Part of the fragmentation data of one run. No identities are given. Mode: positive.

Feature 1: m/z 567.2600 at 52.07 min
215.146 5
279.118 5
280.120 5
377.096 5
378.098 9
379.101 11
455.131 7
510.194 6
511.197 20
567.260 100

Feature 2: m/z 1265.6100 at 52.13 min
643.399 62
644.392 100
645.374 57

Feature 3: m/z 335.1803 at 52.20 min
193.065 4
205.061 4
213.196 10
215.177 9
223.033 24
243.198 49
271.260 44
277.176 12
279.143 100
281.197 8

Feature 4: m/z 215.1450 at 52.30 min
157.119 3
159.037 100
173.136 6
187.158 17
197.080 13

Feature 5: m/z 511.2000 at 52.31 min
223.054 27
224.057 22
225.060 7
279.117 8
280.121 11
281.123 5
453.128 6
454.131 34
455.133 29
511.197 100

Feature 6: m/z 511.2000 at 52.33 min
223.078 9
224.068 7
279.131 4
280.137 7
397.129 2
398.125 5
453.274 20
454.184 100
455.110 15

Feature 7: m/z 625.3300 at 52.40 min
147.118 3
148.122 3
247.004 2
379.100 3
380.103 3
434.162 8
435.165 21
436.167 21
437.170 7
625.329 100

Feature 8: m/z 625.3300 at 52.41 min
379.115 14
434.243 38
435.207 100
436.195 79
437.181 18
456.242 9
511.300 11
512.262 17
568.344 24
569.296 11

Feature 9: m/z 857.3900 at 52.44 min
184.019 100
237.012 34
566.719 12
601.406 12
602.712 26
643.446 26
801.523 41
838.753 20
839.828 60
840.827 17

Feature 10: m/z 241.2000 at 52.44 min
128.063 2
143.087 9
147.022 7
159.082 2
161.098 3
171.094 2
213.070 4
223.054 5
241.198 100

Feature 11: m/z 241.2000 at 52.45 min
143.094 12
147.160 12
159.049 8
185.048 8
209.166 3
211.057 4
212.013 3
213.173 9
223.066 100
224.026 7

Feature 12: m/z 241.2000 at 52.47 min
143.072 17
147.095 4
159.156 13
185.174 8
187.195 4
209.222 3
211.035 5
213.043 6
223.055 100
224.199 4

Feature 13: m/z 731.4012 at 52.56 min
184.068 100
185.063 18
364.302 11
392.329 14
393.383 16
590.615 41
621.382 17
622.407 12
675.306 38
713.692 30

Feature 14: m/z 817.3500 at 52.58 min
184.077 35
194.971 100
196.021 36
219.197 25
576.359 28
632.551 34
688.372 53
744.520 18
799.676 23
800.772 23

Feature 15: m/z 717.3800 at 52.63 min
184.180 24
576.684 100
610.432 31
619.669 17
621.411 23
629.425 16
658.859 20
661.493 18
699.670 54
700.562 45

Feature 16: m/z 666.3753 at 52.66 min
215.145 3
223.054 3
271.208 7
279.117 9
335.180 11
433.158 5
453.127 7
509.190 38
565.254 15
621.316 100

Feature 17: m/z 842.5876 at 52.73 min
585.650 32
622.578 29
623.462 35
657.722 59
757.569 36
783.744 59
805.679 29
807.829 27
823.927 35
824.801 100

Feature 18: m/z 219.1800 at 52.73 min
95.050 2
105.046 2
141.002 12
203.145 2
219.177 100

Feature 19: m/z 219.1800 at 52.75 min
121.163 5
140.956 100
141.991 4
163.173 7
173.221 4
175.199 10
177.115 8
191.123 7
201.213 11
203.230 7

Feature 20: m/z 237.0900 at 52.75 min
116.969 100
134.980 15
152.991 4
195.038 81

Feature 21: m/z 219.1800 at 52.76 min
109.045 6
121.102 7
135.034 14
141.010 100
159.140 5
163.199 17
185.186 9
201.180 26
203.135 48
210.259 6

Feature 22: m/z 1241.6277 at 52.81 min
621.464 100
775.965 12
783.546 4
908.753 7
947.760 5

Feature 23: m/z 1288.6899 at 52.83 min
667.597 11
668.343 16
675.659 7
683.434 71
684.301 100
685.473 10
936.665 10
994.903 5
1203.730 6
1243.764 4

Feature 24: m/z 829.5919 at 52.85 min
203.178 8
219.184 100
551.658 6
572.659 3
573.732 16
587.741 5
643.394 3
769.652 3
811.751 6
812.823 4

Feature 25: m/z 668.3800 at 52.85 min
279.118 4
280.120 5
336.184 5
454.131 4
455.133 4
510.195 17
511.197 26
567.260 11
622.321 11
623.324 100

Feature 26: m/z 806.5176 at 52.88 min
152.008 5
184.075 13
219.177 4
241.159 3
370.178 18
588.347 15
806.516 100

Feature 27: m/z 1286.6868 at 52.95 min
610.521 36
683.242 55
850.766 30
899.284 79
1046.956 47
1079.126 71
1223.545 35
1242.390 100
1251.139 42
1270.295 56

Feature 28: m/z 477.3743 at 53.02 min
225.099 13
379.419 6
405.256 7
419.454 8
421.206 8
431.397 7
432.340 20
449.545 11
459.427 100
460.359 19

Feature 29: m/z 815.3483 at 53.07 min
116.969 26
125.002 3
184.075 99
185.079 7
195.038 100
219.176 11
309.280 4
491.469 2
550.257 2

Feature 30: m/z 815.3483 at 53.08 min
184.019 18
194.974 100
219.166 9
630.630 14
657.111 18
658.472 8
686.254 15
796.780 7
797.703 12
798.678 6

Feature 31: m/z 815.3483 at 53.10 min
184.084 12
194.940 100
219.140 8
630.438 15
657.120 8
658.399 7
674.638 5
686.350 24
755.731 5
797.860 8

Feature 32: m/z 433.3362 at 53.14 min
98.985 26
147.118 8
149.025 100
167.036 4
189.166 3
210.953 4
223.056 3
244.999 25
321.032 14
377.096 25

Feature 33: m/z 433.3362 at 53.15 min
127.073 78
141.109 72
275.121 88
279.167 16
289.076 60
293.155 100
307.195 58
320.963 24
377.090 76
415.417 16

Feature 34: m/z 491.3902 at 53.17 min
281.258 7
391.971 7
419.380 11
435.358 9
446.463 7
455.328 24
463.528 9
473.455 100
474.406 16
483.044 10

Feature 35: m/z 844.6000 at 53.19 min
573.690 53
587.645 73
588.684 48
603.445 59
626.568 39
659.732 42
785.797 41
788.569 100
826.655 77
827.703 42

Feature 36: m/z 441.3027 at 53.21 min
301.130 14
311.303 11
315.225 60
325.281 16
329.206 26
381.386 32
385.273 28
422.415 16
423.406 100
424.478 17

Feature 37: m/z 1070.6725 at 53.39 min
708.419 59
797.984 61
869.864 51
931.488 52
957.738 62
985.448 65
1014.581 100
1015.187 58
1026.840 67
1045.397 56

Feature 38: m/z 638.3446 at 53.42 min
526.151 2
581.338 11
582.336 69
583.300 3
621.381 100
622.214 3

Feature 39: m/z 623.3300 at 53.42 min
147.118 3
148.122 2
245.000 3
296.116 2
377.095 3
378.098 3
433.159 15
434.162 27
435.164 10
623.323 100

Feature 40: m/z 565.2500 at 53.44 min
223.054 32
271.209 43
279.117 55
282.282 66
299.309 58
310.314 65
327.340 62
453.128 36
509.190 95
565.254 100

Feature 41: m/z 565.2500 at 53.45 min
271.206 9
279.091 6
281.312 24
299.340 7
309.362 25
327.405 8
335.169 18
453.153 9
509.252 100
547.708 8

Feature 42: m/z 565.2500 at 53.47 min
271.174 10
281.298 24
282.273 6
299.275 7
309.350 26
327.341 9
335.168 17
453.170 7
509.218 100
547.534 8

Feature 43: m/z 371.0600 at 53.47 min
116.969 13
159.017 2
195.038 100
268.952 8
285.013 2
311.000 9
329.011 12
353.047 4
355.073 2
371.058 7

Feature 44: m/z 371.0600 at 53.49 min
129.041 14
147.052 9
195.049 15
241.255 8
259.208 38
295.020 10
311.055 11
329.025 100
353.198 25
355.140 88

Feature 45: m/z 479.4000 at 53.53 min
407.428 16
423.258 3
433.344 12
434.384 100
461.444 27
462.341 3

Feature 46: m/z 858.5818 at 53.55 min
219.238 69
573.564 79
588.722 56
601.661 78
602.606 72
798.528 46
799.603 57
802.416 94
840.313 96
841.472 100

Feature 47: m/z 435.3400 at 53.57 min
142.159 18
277.292 15
290.191 12
294.299 12
295.243 16
309.333 13
321.030 12
323.075 23
379.295 17
417.440 100

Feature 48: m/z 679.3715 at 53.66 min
184.149 39
226.113 17
379.355 34
528.601 18
533.532 19
621.600 19
623.458 41
659.465 28
661.937 100
662.745 34

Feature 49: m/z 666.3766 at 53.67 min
215.145 3
223.054 4
271.208 7
279.117 10
335.180 11
433.158 6
453.128 6
509.190 39
565.254 16
621.316 100

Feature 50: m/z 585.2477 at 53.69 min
211.156 22
340.012 18
566.533 2
568.159 100
568.970 2

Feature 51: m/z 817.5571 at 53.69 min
115.077 8
116.970 14
179.108 27
184.075 88
185.079 11
195.039 18
219.177 100
311.976 7
333.096 7
742.273 6

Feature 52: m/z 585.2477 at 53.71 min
211.136 22
339.999 18
566.418 3
568.124 100

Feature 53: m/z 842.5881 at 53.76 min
450.495 41
585.642 100
586.724 52
695.660 43
779.858 49
783.985 47
787.492 80
807.646 56
824.877 99
825.560 44

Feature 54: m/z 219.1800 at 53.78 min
95.050 1
105.046 2
141.002 15
203.146 1
219.177 100

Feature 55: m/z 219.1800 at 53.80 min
141.089 100
149.172 31
159.087 7
161.124 4
163.141 20
164.198 3
177.190 5
201.177 26
203.231 41
216.093 4

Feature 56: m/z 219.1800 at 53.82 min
77.035 12
134.963 12
141.034 100
145.114 10
149.054 29
159.169 17
163.157 17
175.167 10
201.168 18
203.184 16

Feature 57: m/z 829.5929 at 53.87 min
203.131 8
219.081 100
560.344 3
573.499 8
769.619 11
770.604 5
784.593 4
810.727 4
811.609 10
812.444 5

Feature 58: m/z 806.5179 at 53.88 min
152.008 5
184.075 17
195.038 1
219.177 4
241.159 3
370.178 18
588.347 14
806.516 100

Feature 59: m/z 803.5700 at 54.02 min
203.187 7
204.136 4
219.065 100
220.106 86
221.082 21
561.136 4
618.315 5
730.548 17
785.787 15
786.531 43

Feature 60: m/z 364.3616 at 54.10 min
100.119 100
177.151 3
308.246 2
319.356 3
346.245 11
347.388 18

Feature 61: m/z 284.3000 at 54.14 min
95.125 3
150.196 3
182.089 3
223.032 2
247.293 6
267.311 100
268.233 3

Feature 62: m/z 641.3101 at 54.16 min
249.230 5
267.230 72
340.010 35
584.318 3
605.551 3
622.717 8
623.704 30
624.306 100

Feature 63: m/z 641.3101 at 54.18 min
249.309 5
267.237 76
340.084 31
584.350 3
585.472 2
622.673 7
623.654 21
624.338 100

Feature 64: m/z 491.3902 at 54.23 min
232.999 8
253.295 8
419.432 14
431.433 11
435.402 9
446.438 36
472.821 13
473.579 100
474.464 20
482.875 18

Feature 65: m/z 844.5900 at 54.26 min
502.541 35
565.636 28
573.618 38
587.601 28
759.911 28
785.575 35
788.459 100
789.370 45
826.840 82
827.677 37

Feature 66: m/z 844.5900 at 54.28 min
565.675 26
573.638 48
601.348 26
626.543 27
771.651 30
785.699 32
788.520 100
809.650 24
826.699 46
827.735 45

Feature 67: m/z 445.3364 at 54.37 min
139.073 45
141.077 26
149.041 10
167.068 8
287.054 19
289.136 22
305.176 16
307.195 100
427.471 22
429.088 57

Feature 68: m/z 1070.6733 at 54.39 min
835.487 26
929.879 20
985.627 25
1013.066 46
1014.064 61
1014.763 51
1039.950 33
1041.467 24
1053.039 100
1054.043 21

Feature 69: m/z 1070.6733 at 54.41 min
291.770 52
634.550 56
773.841 74
798.137 46
918.507 36
962.654 43
985.746 49
1013.929 100
1014.927 65
1040.616 36

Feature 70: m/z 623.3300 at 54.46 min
147.118 5
148.122 3
245.000 4
295.113 2
377.095 3
378.098 3
433.159 18
434.162 30
435.165 14
623.323 100

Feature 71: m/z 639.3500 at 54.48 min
108.847 6
210.799 5
331.132 14
377.096 6
387.197 10
433.157 18
526.188 10
527.191 25
582.250 24
583.253 100

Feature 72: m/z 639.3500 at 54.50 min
387.219 8
401.232 5
433.239 21
579.242 5
581.580 8
582.333 20
583.382 100
620.703 7
621.772 37
622.441 82

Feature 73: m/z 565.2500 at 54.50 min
271.208 21
279.118 17
281.298 41
282.282 100
299.309 92
309.330 38
310.314 98
327.340 89
509.190 27
565.254 42

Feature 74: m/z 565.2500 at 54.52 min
271.240 10
281.307 59
282.262 15
299.318 17
309.373 67
310.328 14
327.339 23
335.191 15
509.254 100
547.592 18

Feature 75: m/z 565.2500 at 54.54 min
271.213 9
281.327 61
282.310 14
299.333 21
309.346 66
310.338 12
327.360 22
335.182 17
509.250 100
547.631 18

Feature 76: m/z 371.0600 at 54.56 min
128.986 15
147.051 10
195.036 21
241.132 15
259.149 49
295.074 9
311.070 11
328.987 100
353.051 25
355.072 71

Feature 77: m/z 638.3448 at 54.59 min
526.308 4
575.542 2
581.335 16
582.305 100
583.327 4
620.432 4
621.389 69
622.169 2

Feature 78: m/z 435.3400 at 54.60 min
85.114 31
127.023 32
128.167 33
141.100 29
276.132 36
277.166 44
290.119 31
291.185 37
322.982 28
417.359 100

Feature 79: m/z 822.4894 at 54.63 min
184.076 27
219.176 6
368.162 6
386.174 11
549.491 4
551.509 4
586.328 9
604.343 11
766.447 5
822.501 100

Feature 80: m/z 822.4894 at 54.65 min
386.235 21
523.505 37
549.488 86
551.590 100
577.590 17
586.406 61
604.315 78
766.528 29
804.677 19
805.660 17

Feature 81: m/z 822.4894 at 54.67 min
386.189 20
523.604 38
537.714 16
549.657 59
551.671 100
577.596 22
586.422 44
604.499 55
681.746 16
766.539 15

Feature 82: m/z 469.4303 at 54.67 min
124.888 5
171.006 10
189.018 11
227.050 7
239.050 17
296.701 5
323.669 5
329.176 100
413.060 33
469.426 19

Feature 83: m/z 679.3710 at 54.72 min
184.045 92
322.029 23
380.441 21
393.783 65
533.487 21
567.347 23
611.390 30
621.680 36
661.749 57
662.583 100

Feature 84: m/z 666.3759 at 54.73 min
215.145 3
223.054 3
271.208 7
279.117 9
335.181 11
433.159 4
453.127 6
509.190 39
565.254 16
621.317 100

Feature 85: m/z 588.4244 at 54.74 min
94.007 20
131.082 13
152.008 45
219.177 48
241.158 20
243.869 13
249.115 15
267.145 17
370.177 100
506.377 14

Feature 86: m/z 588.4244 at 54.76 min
370.227 3
532.356 100
570.614 3

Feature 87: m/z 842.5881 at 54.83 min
537.620 42
567.269 47
587.499 56
741.918 38
757.306 42
782.281 58
786.480 44
787.361 56
807.887 100
825.044 87

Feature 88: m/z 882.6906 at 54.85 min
580.813 50
581.709 100
599.671 32
626.685 25
627.712 26
664.560 49
795.627 29
827.428 23
848.094 34
864.625 59

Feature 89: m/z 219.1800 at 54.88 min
95.050 2
105.046 2
141.002 17
203.145 3
219.177 100

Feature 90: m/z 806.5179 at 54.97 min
146.983 1
152.008 6
184.075 18
195.038 1
219.177 4
241.159 4
370.178 21
588.347 15
623.503 1
806.516 100

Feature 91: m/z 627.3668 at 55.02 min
195.070 10
341.280 100
451.105 5
515.258 6
564.647 5
571.376 7
584.991 6
608.543 5
609.538 13
610.622 8

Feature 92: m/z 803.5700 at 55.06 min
203.246 6
204.203 7
219.137 100
220.135 86
221.131 22
562.410 5
729.528 4
730.569 17
785.425 11
786.509 58

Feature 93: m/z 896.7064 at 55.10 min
614.606 28
615.686 38
637.618 19
652.622 22
811.683 100
834.364 31
837.736 18
872.742 17
878.412 36
879.730 27

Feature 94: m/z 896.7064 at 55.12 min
303.167 48
639.927 40
720.867 41
724.421 91
811.411 77
837.405 48
852.258 50
861.841 68
864.392 41
879.645 100

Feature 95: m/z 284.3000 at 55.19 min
88.126 4
150.124 4
158.130 12
223.027 4
247.299 6
248.279 27
249.242 37
256.305 10
266.210 50
267.299 100

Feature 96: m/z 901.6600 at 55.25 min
455.333 33
469.509 100
486.457 26
605.038 40
621.632 27
683.601 22
816.932 42
846.138 25
883.757 82
884.859 79

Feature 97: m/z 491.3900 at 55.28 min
277.210 7
280.318 8
328.332 9
329.255 18
330.340 16
445.495 16
446.429 70
455.484 16
473.475 100
483.242 8

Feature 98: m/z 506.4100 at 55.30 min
197.235 11
225.060 14
447.437 83
450.338 25
460.902 14
461.509 69
471.448 14
478.295 25
488.492 100
489.418 74

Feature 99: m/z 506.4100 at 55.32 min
242.157 11
282.235 10
446.360 9
447.405 100
461.472 43
470.770 11
471.472 10
478.240 19
488.496 84
489.452 89

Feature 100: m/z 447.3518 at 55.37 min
85.099 28
99.104 13
141.098 50
148.950 8
167.024 8
289.096 41
306.273 2
307.197 100

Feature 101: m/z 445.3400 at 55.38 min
85.090 16
139.116 90
141.094 50
167.060 7
287.220 41
289.150 53
305.169 23
307.198 100
427.434 18
429.086 37

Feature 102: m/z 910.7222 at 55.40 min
283.144 19
525.605 13
608.607 18
635.764 14
637.768 25
650.615 100
651.830 16
854.334 14
892.880 17
893.624 17

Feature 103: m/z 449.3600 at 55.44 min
85.104 40
141.059 63
142.085 49
289.214 26
290.158 39
291.189 43
307.208 27
308.144 88
309.183 100
431.418 82

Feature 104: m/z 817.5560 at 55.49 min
146.961 5
163.113 23
184.075 46
219.176 100
323.278 5
336.194 41
388.941 6
554.356 6
584.007 6
617.358 6

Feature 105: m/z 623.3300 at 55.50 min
117.011 24
147.118 6
353.191 6
361.100 10
387.153 5
417.162 16
433.159 17
434.161 28
435.164 13
623.321 100

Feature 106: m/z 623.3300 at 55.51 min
361.091 16
387.261 2
417.161 100
418.071 2
433.164 3
434.168 5
510.223 3
511.255 5
566.305 5
567.305 15

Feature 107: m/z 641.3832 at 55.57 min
194.973 20
249.235 4
267.251 57
283.262 3
340.057 31
585.430 2
622.840 10
624.180 100

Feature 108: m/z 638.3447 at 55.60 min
163.957 2
337.027 3
338.032 3
393.092 6
394.091 5
525.181 9
526.189 24
581.250 10
582.252 100
587.059 2

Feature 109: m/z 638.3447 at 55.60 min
525.085 2
526.221 3
581.309 14
582.318 100
583.408 4
620.748 6
621.416 48

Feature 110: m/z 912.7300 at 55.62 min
255.315 31
528.475 23
657.955 23
735.698 22
766.628 32
795.563 30
827.821 27
859.645 22
894.726 100
904.102 44

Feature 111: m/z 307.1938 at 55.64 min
141.133 22
149.000 100
166.996 56
289.160 18

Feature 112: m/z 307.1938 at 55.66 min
99.056 12
141.092 17
148.998 100
167.038 51
289.248 19

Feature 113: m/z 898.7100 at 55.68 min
536.002 13
545.780 16
601.579 34
603.835 17
680.307 100
705.539 16
843.650 21
880.084 16
881.104 26
881.809 52

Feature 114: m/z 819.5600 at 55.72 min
184.033 26
219.223 38
576.589 33
577.434 43
578.372 99
634.325 76
690.490 64
761.612 26
774.580 100
801.754 44

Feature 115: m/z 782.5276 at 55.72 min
125.001 2
184.075 100
219.176 51
260.167 24
303.173 11
346.180 17

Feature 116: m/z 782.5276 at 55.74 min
184.066 33
219.122 5
244.142 2
260.159 41
303.171 11
346.199 41
564.376 100
723.584 6

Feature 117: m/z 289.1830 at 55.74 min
125.001 100
130.913 29
135.119 30
136.876 31
153.859 30
154.054 32
162.975 77
172.974 63
174.917 42
226.967 36

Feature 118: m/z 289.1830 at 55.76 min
123.113 11
179.227 12
189.031 14
212.062 12
215.244 12
217.194 9
225.110 10
229.178 33
233.226 13
271.296 100

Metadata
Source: Mus musculus
Instrument: LTQ Orbitrap Velos
Preparation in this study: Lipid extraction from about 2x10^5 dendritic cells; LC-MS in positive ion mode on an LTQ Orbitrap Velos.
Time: 8 h
Material: dendritic cells
Treatment: mock inoculum
Method: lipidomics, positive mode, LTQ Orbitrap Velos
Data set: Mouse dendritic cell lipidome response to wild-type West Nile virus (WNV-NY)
